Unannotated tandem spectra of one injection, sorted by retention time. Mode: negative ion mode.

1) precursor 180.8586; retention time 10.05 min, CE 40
ABUNDANT [>33%] at m/z 180.8584.
LESS ABUNDANT [8-33%] at m/z 136.9825; 163.8865.
LOW ABUNDANCE [<8%] at m/z 68.9941; 79.9558; 92.9922; 132.9894; 160.9852; 161.0015; 164.8950.

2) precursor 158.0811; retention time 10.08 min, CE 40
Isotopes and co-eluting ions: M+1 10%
ABUNDANT [>33%] at m/z 115.9194.
LESS ABUNDANT [8-33%] at m/z 58.0283; 116.0704; 158.0813.
LOW ABUNDANCE [<8%] at m/z 98.0597; 99.9243; 114.0913; 116.9271; 140.0704; 141.8891.

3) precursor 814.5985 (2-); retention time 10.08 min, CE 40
ABUNDANT [>33%] at m/z 279.2328; 754.5782.
LOW ABUNDANCE [<8%] at m/z 117.0005; 168.0416; 226.4060; 281.2476; 298.0632; 601.6556; 650.1225; 993.7354.

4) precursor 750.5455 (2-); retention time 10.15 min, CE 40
ABUNDANT [>33%] at m/z 303.2327; 750.5468.
LESS ABUNDANT [8-33%] at m/z 464.3168.
LOW ABUNDANCE [<8%] at m/z 140.0108; 196.0377; 259.2439; 267.2691; 446.3042; 926.3014; 1263.8849.

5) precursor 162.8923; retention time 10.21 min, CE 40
ABUNDANT [>33%] at m/z 162.8926.
LOW ABUNDANCE [<8%] at m/z 68.9941; 69.0819; 91.0180; 92.9943; 94.9927; 116.9199; 118.9916; 142.9918; 145.8895.

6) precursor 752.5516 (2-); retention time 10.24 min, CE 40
ABUNDANT [>33%] at m/z 303.2323; 304.2362; 752.5533.
LESS ABUNDANT [8-33%] at m/z 305.2395; 465.3199; 466.3195.
LOW ABUNDANCE [<8%] at m/z 140.0106; 196.0376; 260.2465; 464.3167.

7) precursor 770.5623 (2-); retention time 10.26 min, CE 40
ABUNDANT [>33%] at m/z 283.2646; 305.2490; 306.2516; 307.2547; 770.5626.
LESS ABUNDANT [8-33%] at m/z 284.2676; 285.2711.
LOW ABUNDANCE [<8%] at m/z 140.0108; 305.7193; 1503.6277.

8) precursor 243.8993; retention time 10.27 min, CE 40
ABUNDANT [>33%] at m/z 61.9868; 159.8929.
LESS ABUNDANT [8-33%] at m/z 99.9243; 115.9194; 197.9058; 200.8507; 243.8998.
LOW ABUNDANCE [<8%] at m/z 100.9246; 151.9127; 158.8922.

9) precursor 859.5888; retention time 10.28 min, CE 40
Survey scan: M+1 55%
ABUNDANT [>33%] at m/z 115.9194.
LESS ABUNDANT [8-33%] at m/z 158.9745.
LOW ABUNDANCE [<8%] at m/z 69.0896; 99.9244; 116.9270; 260.8101; 285.9830; 312.9325; 464.0793; 651.6375.

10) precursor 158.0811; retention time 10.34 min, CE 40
ABUNDANT [>33%] at m/z 115.9193.
LESS ABUNDANT [8-33%] at m/z 58.0283; 114.0912; 116.0703; 158.0813.
LOW ABUNDANCE [<8%] at m/z 98.0596; 99.9244; 116.9275; 140.0705; 141.8890.

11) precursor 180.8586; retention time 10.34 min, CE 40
ABUNDANT [>33%] at m/z 180.8583.
LESS ABUNDANT [8-33%] at m/z 136.9824; 163.8868; 164.8951.
LOW ABUNDANCE [<8%] at m/z 68.9942; 79.9559; 92.9926; 132.9893; 160.9843; 161.0016.

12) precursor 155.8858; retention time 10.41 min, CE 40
ABUNDANT [>33%] at m/z 155.8860.
LESS ABUNDANT [8-33%] at m/z 139.8909.
LOW ABUNDANCE [<8%] at m/z 58.0283; 84.0440; 85.0276; 88.9485; 114.0557; 123.0309.

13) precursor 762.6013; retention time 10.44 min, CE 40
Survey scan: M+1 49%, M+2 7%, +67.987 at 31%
ABUNDANT [>33%] at m/z 61.9869.
LOW ABUNDANCE [<8%] at m/z 115.9194; 174.1449; 202.0766; 244.0053; 300.8329; 417.0880; 516.5941; 527.3684; 634.6663.

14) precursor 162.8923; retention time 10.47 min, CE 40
ABUNDANT [>33%] at m/z 162.8926.
LOW ABUNDANCE [<8%] at m/z 68.9941; 91.0174; 92.9944; 94.9925; 116.9197; 118.9914; 119.0126; 142.9917; 145.8897.

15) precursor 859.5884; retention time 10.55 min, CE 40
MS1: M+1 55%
ABUNDANT [>33%] at m/z 115.9194.
LESS ABUNDANT [8-33%] at m/z 158.9744.
LOW ABUNDANCE [<8%] at m/z 99.9245; 100.9320; 116.9274; 121.0117; 207.9839; 289.3107; 722.0669.

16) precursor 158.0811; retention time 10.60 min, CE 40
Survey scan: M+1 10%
ABUNDANT [>33%] at m/z 115.9194.
LESS ABUNDANT [8-33%] at m/z 58.0283; 116.0704; 158.0814.
LOW ABUNDANCE [<8%] at m/z 98.0597; 99.9244; 114.0911; 116.9271; 140.0704; 141.8891.

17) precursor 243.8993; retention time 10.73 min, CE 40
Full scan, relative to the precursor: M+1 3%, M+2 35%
ABUNDANT [>33%] at m/z 61.9868.
LESS ABUNDANT [8-33%] at m/z 159.8928; 197.9058; 200.8509; 243.8998.
LOW ABUNDANCE [<8%] at m/z 99.9244; 100.9246; 115.9193; 151.9126; 158.8921.

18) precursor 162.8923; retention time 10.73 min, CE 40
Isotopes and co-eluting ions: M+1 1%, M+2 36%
ABUNDANT [>33%] at m/z 162.8926.
LESS ABUNDANT [8-33%] at m/z 92.9942.
LOW ABUNDANCE [<8%] at m/z 68.9943; 114.9989; 116.9198; 118.9913; 119.0122; 119.0490; 142.9916; 145.8895.

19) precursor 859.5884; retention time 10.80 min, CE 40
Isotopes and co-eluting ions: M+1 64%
ABUNDANT [>33%] at m/z 115.9194.
LESS ABUNDANT [8-33%] at m/z 158.9745.
LOW ABUNDANCE [<8%] at m/z 91.9999; 95.8886; 99.9243; 105.9225; 116.9276; 247.1810; 299.1979; 358.2959.

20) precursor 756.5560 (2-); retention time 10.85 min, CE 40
ABUNDANT [>33%] at m/z 279.2327; 297.2801; 756.5556.
LOW ABUNDANCE [<8%] at m/z 115.9194; 140.0111; 441.2077; 712.2941; 1068.6078; 1214.8120; 1407.6992.

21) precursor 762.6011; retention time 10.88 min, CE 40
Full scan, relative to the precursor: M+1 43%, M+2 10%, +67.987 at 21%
ABUNDANT [>33%] at m/z 61.9868.
LOW ABUNDANCE [<8%] at m/z 63.0037; 219.1291; 273.7765; 430.7614; 438.6902.

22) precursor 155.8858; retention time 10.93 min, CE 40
ABUNDANT [>33%] at m/z 155.8860.
LESS ABUNDANT [8-33%] at m/z 139.8909.
LOW ABUNDANCE [<8%] at m/z 58.0284; 84.0441; 85.1153; 95.0363; 113.9247; 123.0316.

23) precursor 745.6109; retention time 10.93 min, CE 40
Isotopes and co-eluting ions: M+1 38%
ABUNDANT [>33%] at m/z 58.7212; 62.7795; 66.8938; 99.6285; 191.4450; 209.2927; 254.3898; 316.4846; 672.3522; 699.6064.

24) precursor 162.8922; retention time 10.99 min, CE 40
ABUNDANT [>33%] at m/z 162.8926.
LESS ABUNDANT [8-33%] at m/z 92.9943.
LOW ABUNDANCE [<8%] at m/z 68.9942; 94.9918; 116.9198; 118.9915; 135.0437; 142.9921; 145.8896.

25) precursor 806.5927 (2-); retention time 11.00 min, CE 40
ABUNDANT [>33%] at m/z 255.2330; 283.2644; 746.5717.
LOW ABUNDANCE [<8%] at m/z 132.7605; 154.8586; 168.0419; 331.1479; 774.6027; 777.0231; 1358.3354.

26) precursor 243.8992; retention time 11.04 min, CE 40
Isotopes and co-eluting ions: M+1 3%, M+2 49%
ABUNDANT [>33%] at m/z 61.9869; 159.8929.
LESS ABUNDANT [8-33%] at m/z 115.9194; 197.9059; 200.8507; 243.8998.
LOW ABUNDANCE [<8%] at m/z 99.9244; 100.9244; 116.9273; 158.8920.

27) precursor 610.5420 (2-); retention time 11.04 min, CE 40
ABUNDANT [>33%] at m/z 308.2975; 564.5350.
LESS ABUNDANT [8-33%] at m/z 197.0848; 253.7245; 338.5093; 356.2737; 432.2326; 663.2112; 1128.7405; 1205.4308.

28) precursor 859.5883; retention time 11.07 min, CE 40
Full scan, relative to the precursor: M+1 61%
ABUNDANT [>33%] at m/z 115.9194.
LESS ABUNDANT [8-33%] at m/z 158.9746.
LOW ABUNDANCE [<8%] at m/z 99.9245; 116.9271; 142.0179; 281.2495; 282.2526; 309.2805; 310.2834; 799.6049.

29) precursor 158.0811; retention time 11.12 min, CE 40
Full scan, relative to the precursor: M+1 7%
ABUNDANT [>33%] at m/z 115.9194.
LESS ABUNDANT [8-33%] at m/z 58.0283; 116.0704; 158.0813.
LOW ABUNDANCE [<8%] at m/z 98.0598; 99.9243; 114.0911; 116.9274; 140.0707; 141.8893.

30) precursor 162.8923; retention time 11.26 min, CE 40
ABUNDANT [>33%] at m/z 162.8926.
LOW ABUNDANCE [<8%] at m/z 68.9943; 92.9943; 94.9929; 116.9196; 118.9912; 119.0488; 135.0440; 142.9917; 145.8895.

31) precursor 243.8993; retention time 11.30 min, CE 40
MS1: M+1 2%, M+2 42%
ABUNDANT [>33%] at m/z 61.9868.
LESS ABUNDANT [8-33%] at m/z 159.8929; 197.9059; 243.8997.
LOW ABUNDANCE [<8%] at m/z 99.9245; 100.9245; 115.9195; 151.9123; 158.8922; 200.8506.

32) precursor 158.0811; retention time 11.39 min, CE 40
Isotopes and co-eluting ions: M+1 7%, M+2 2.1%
ABUNDANT [>33%] at m/z 115.9194.
LESS ABUNDANT [8-33%] at m/z 58.0283; 114.0910; 116.0704; 158.0814.
LOW ABUNDANCE [<8%] at m/z 98.0598; 99.9244; 116.9273; 140.0705; 141.8891.

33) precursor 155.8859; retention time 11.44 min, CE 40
ABUNDANT [>33%] at m/z 155.8860.
LESS ABUNDANT [8-33%] at m/z 139.8909.
LOW ABUNDANCE [<8%] at m/z 58.0284; 84.0439.

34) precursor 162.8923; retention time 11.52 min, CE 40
ABUNDANT [>33%] at m/z 162.8926.
LOW ABUNDANCE [<8%] at m/z 91.0175; 92.9944; 94.9924; 116.9196; 118.9913; 119.0491; 135.0444; 142.9917; 145.8896.

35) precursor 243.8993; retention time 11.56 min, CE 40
ABUNDANT [>33%] at m/z 61.9868.
LESS ABUNDANT [8-33%] at m/z 159.8929; 197.9059; 243.8997.
LOW ABUNDANCE [<8%] at m/z 99.9244; 100.9246; 115.9196; 119.9224; 151.9125; 200.8508.

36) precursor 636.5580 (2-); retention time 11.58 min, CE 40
ABUNDANT [>33%] at m/z 590.5535.
LESS ABUNDANT [8-33%] at m/z 148.2799; 186.9091; 262.6995; 271.2487; 336.3285; 979.8566.
LOW ABUNDANCE [<8%] at m/z 103.4296; 119.1448; 195.5546.

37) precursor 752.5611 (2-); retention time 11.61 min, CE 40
ABUNDANT [>33%] at m/z 305.2482; 752.5615.
LOW ABUNDANCE [<8%] at m/z 140.0111; 305.2819; 439.0171; 446.3026; 464.3120; 666.1473; 758.4976; 1314.5243.

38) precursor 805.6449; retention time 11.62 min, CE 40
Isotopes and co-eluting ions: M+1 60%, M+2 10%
ABUNDANT [>33%] at m/z 78.9575; 745.6298.
LESS ABUNDANT [8-33%] at m/z 168.0418.
LOW ABUNDANCE [<8%] at m/z 397.4896; 461.7816.

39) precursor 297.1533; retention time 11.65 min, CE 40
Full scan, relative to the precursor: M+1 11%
ABUNDANT [>33%] at m/z 183.0113; 297.1529.
LOW ABUNDANCE [<8%] at m/z 184.0187; 188.9955; 197.0275; 216.0091; 216.9911; 228.9893; 256.9840; 276.9896.

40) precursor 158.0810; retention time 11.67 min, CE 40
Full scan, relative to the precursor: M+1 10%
ABUNDANT [>33%] at m/z 115.9194.
LESS ABUNDANT [8-33%] at m/z 58.0283; 114.0912; 116.0703; 158.0813.
LOW ABUNDANCE [<8%] at m/z 98.0596; 99.9241; 116.9274; 140.0704; 141.8887.

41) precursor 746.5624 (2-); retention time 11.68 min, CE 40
ABUNDANT [>33%] at m/z 281.2484; 282.2519; 283.2578; 284.2678; 746.5610.
LESS ABUNDANT [8-33%] at m/z 140.0108; 285.2701.
LOW ABUNDANCE [<8%] at m/z 299.6470; 481.3137; 700.6086.

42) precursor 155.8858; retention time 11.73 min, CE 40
ABUNDANT [>33%] at m/z 155.8860.
LESS ABUNDANT [8-33%] at m/z 139.8908.
LOW ABUNDANCE [<8%] at m/z 58.0283; 61.9868; 84.0441; 85.0278; 113.9264; 123.0313.

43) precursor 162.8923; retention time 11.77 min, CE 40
ABUNDANT [>33%] at m/z 162.8926.
LOW ABUNDANCE [<8%] at m/z 61.9867; 68.9942; 92.9944; 94.9927; 116.9198; 118.9912; 119.0496; 142.9917; 145.8895.

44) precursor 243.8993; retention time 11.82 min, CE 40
ABUNDANT [>33%] at m/z 61.9868.
LESS ABUNDANT [8-33%] at m/z 159.8929; 197.9059; 243.8997.
LOW ABUNDANCE [<8%] at m/z 99.9243; 100.9244; 115.9194; 119.9226; 151.9124; 200.8505.

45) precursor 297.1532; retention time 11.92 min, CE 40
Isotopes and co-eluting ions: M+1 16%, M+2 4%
ABUNDANT [>33%] at m/z 183.0113; 297.1528.
LOW ABUNDANCE [<8%] at m/z 62.9623; 184.0191; 197.0272; 216.0095; 228.9901; 256.9834; 257.0063; 276.9888.

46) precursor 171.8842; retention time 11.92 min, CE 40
ABUNDANT [>33%] at m/z 61.9869; 125.8912; 130.0861.
LESS ABUNDANT [8-33%] at m/z 58.0283; 112.0755; 128.1067; 154.0866.
LOW ABUNDANCE [<8%] at m/z 139.8907; 171.8836.

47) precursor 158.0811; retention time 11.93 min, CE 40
ABUNDANT [>33%] at m/z 115.9194.
LESS ABUNDANT [8-33%] at m/z 58.0283; 114.0911; 116.0704; 158.0814.
LOW ABUNDANCE [<8%] at m/z 98.0598; 116.9273; 140.0707; 141.8894; 142.8898.

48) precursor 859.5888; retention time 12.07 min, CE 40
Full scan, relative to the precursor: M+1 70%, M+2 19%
ABUNDANT [>33%] at m/z 115.9194.
LESS ABUNDANT [8-33%] at m/z 158.9744.
LOW ABUNDANCE [<8%] at m/z 78.9576; 99.9246; 116.9270; 144.0013; 274.1408; 307.2303; 343.0117; 407.5001.

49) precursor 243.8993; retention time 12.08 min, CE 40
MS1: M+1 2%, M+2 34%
ABUNDANT [>33%] at m/z 61.9868.
LESS ABUNDANT [8-33%] at m/z 159.8929; 197.9058; 243.8997.
LOW ABUNDANCE [<8%] at m/z 99.9244; 100.9245; 115.9194; 119.9225; 151.9123; 200.8506.

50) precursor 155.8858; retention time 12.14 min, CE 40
ABUNDANT [>33%] at m/z 155.8860.
LOW ABUNDANCE [<8%] at m/z 58.0282; 84.0439; 92.0665; 138.0546; 139.8913.

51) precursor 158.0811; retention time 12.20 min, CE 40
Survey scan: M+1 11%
ABUNDANT [>33%] at m/z 115.9194.
LESS ABUNDANT [8-33%] at m/z 58.0283; 114.0912; 116.0704; 158.0812.
LOW ABUNDANCE [<8%] at m/z 98.0597; 99.9243; 116.9274; 140.0703; 141.8893.

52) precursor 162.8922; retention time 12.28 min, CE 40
ABUNDANT [>33%] at m/z 162.8926.
LOW ABUNDANCE [<8%] at m/z 91.0177; 92.9942; 116.9197; 118.9914; 119.0491; 142.9914; 145.8896.

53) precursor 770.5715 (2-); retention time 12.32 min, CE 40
ABUNDANT [>33%] at m/z 307.2640; 770.5726.
LESS ABUNDANT [8-33%] at m/z 279.2336; 283.2636; 309.2805.
LOW ABUNDANCE [<8%] at m/z 140.0103; 141.5959; 311.2972; 553.1725; 1200.0045.

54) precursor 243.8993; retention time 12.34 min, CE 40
ABUNDANT [>33%] at m/z 61.9868.
LESS ABUNDANT [8-33%] at m/z 159.8929; 197.9059; 243.8998.
LOW ABUNDANCE [<8%] at m/z 99.9244; 100.9244; 115.9195; 119.9224; 151.9124; 200.8506.

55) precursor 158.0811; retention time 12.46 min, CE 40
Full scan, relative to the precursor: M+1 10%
ABUNDANT [>33%] at m/z 115.9194.
LESS ABUNDANT [8-33%] at m/z 58.0283; 114.0911; 116.0704; 140.0706; 158.0814.
LOW ABUNDANCE [<8%] at m/z 98.0597; 99.9245; 116.9271; 141.8892.

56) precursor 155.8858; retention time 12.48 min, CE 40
ABUNDANT [>33%] at m/z 155.8860.
LESS ABUNDANT [8-33%] at m/z 139.8908.
LOW ABUNDANCE [<8%] at m/z 58.0282; 62.8984; 84.0438; 85.0280; 96.1317; 108.1220; 108.8984.

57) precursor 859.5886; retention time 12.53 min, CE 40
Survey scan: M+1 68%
ABUNDANT [>33%] at m/z 115.9194.
LESS ABUNDANT [8-33%] at m/z 158.9746.
LOW ABUNDANCE [<8%] at m/z 88.8644; 99.9240; 116.9268; 325.2737; 404.1732; 498.6522.

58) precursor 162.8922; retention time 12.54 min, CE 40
ABUNDANT [>33%] at m/z 162.8925.
LOW ABUNDANCE [<8%] at m/z 68.9942; 69.9529; 91.0176; 92.9943; 116.9198; 118.9916; 119.0490; 142.9916; 145.8895.

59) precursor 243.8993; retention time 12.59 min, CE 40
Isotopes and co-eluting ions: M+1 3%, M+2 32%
ABUNDANT [>33%] at m/z 61.9868; 159.8929.
LESS ABUNDANT [8-33%] at m/z 197.9059; 200.8506; 243.8997.
LOW ABUNDANCE [<8%] at m/z 99.9244; 100.9245; 115.9194; 151.9122; 158.8920.

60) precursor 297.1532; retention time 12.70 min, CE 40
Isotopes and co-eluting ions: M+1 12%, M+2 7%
ABUNDANT [>33%] at m/z 183.0112; 297.1529.
LOW ABUNDANCE [<8%] at m/z 62.9628; 79.9556; 184.0190; 197.0271; 216.0091; 228.9898; 256.9842; 276.9884.

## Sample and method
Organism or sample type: Mus musculus
MS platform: Thermo Q Exactive Plus Orbitrap
Study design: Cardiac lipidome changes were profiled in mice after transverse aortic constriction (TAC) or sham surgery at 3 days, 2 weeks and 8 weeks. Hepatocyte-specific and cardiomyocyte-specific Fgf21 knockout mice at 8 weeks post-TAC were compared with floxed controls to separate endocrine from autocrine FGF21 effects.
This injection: treatment: transverse aortic constriction; genotype: hepatocyte-specific Fgf21 knockout (Alb-Cre); method: negative ion mode, reversed phase C18; time: 8 weeks post-surgery; material: heart
Title: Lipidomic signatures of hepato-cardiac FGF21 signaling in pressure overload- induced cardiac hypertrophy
